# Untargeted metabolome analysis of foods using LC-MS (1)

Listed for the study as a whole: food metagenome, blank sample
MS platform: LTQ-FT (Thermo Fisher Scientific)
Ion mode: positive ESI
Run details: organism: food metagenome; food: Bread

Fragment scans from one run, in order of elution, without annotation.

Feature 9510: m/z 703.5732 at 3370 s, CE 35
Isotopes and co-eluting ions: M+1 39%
```text
483.3654 : 0.17
524.1064 : 0.16
541.5915 : 0.17
589.7999 : 0.18
598.3028 : 0.20
639.5062 : 0.14
667.4255 : 0.20
685.0963 : 1.00
685.9567 : 0.46
694.3297 : 0.25
```

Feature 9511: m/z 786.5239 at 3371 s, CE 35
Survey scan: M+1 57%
```text
348.1519 : 0.03
582.4177 : 0.03
603.5191 : 1.00
638.6780 : 0.03
645.3576 : 0.07
672.0685 : 0.04
716.2910 : 0.05
732.6127 : 0.07
752.0557 : 0.05
769.3651 : 0.06
```

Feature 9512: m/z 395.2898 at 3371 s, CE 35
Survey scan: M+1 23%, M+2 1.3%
```text
228.8110 : 0.02
307.7268 : 0.02
361.4114 : 0.21
362.3079 : 0.07
379.2907 : 1.00
380.3142 : 0.11
```

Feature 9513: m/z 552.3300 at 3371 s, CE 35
```text
184.1018 : 0.18
397.1325 : 0.03
400.9390 : 0.02
414.3563 : 0.03
425.3260 : 0.02
502.3962 : 0.02
534.4186 : 1.00
541.7066 : 0.09
543.8058 : 0.04
```

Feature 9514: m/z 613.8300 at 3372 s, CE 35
```text
355.2632 : 0.34
481.2808 : 0.43
525.3240 : 0.98
533.4112 : 1.00
543.2519 : 0.54
559.6024 : 0.97
565.0923 : 0.35
572.8367 : 0.46
576.9260 : 0.38
594.8372 : 0.68
```

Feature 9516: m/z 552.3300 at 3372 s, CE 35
```text
184.1521 : 0.14
391.2943 : 0.02
516.0743 : 0.02
534.4801 : 1.00
```

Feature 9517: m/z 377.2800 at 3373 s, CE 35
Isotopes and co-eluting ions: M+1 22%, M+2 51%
```text
290.1107 : 0.03
330.2601 : 0.04
358.2884 : 0.06
359.3691 : 1.00
360.3207 : 0.09
```

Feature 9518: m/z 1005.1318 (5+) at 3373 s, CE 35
```text
984.1505 : 0.47
1127.3132 : 0.61
1207.9255 : 0.31
1882.5804 : 1.00
1948.0461 : 0.30
1958.6788 : 0.26
1975.7596 : 0.42
1983.2465 : 0.82
1988.8811 : 0.71
1997.3104 : 0.27
```

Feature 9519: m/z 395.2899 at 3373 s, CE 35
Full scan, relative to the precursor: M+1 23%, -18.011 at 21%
```text
361.3797 : 0.16
362.4431 : 0.10
379.2871 : 1.00
380.4322 : 0.05
```

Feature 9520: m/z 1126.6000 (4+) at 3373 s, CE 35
```text
997.0862 : 0.37
1021.6055 : 0.47
1042.6111 : 0.40
1049.6523 : 0.49
1078.2454 : 0.65
1095.3889 : 0.37
1099.7924 : 0.35
1291.3872 : 0.36
1329.3458 : 1.00
1399.2772 : 0.67
```

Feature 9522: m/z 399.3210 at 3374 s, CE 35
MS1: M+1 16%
```text
363.3339 : 0.10
381.3405 : 1.00
```

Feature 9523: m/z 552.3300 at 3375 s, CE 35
```text
184.0186 : 0.10
258.1592 : 0.02
385.1223 : 0.02
441.1157 : 0.03
509.4915 : 0.02
534.3774 : 1.00
542.2673 : 0.04
```
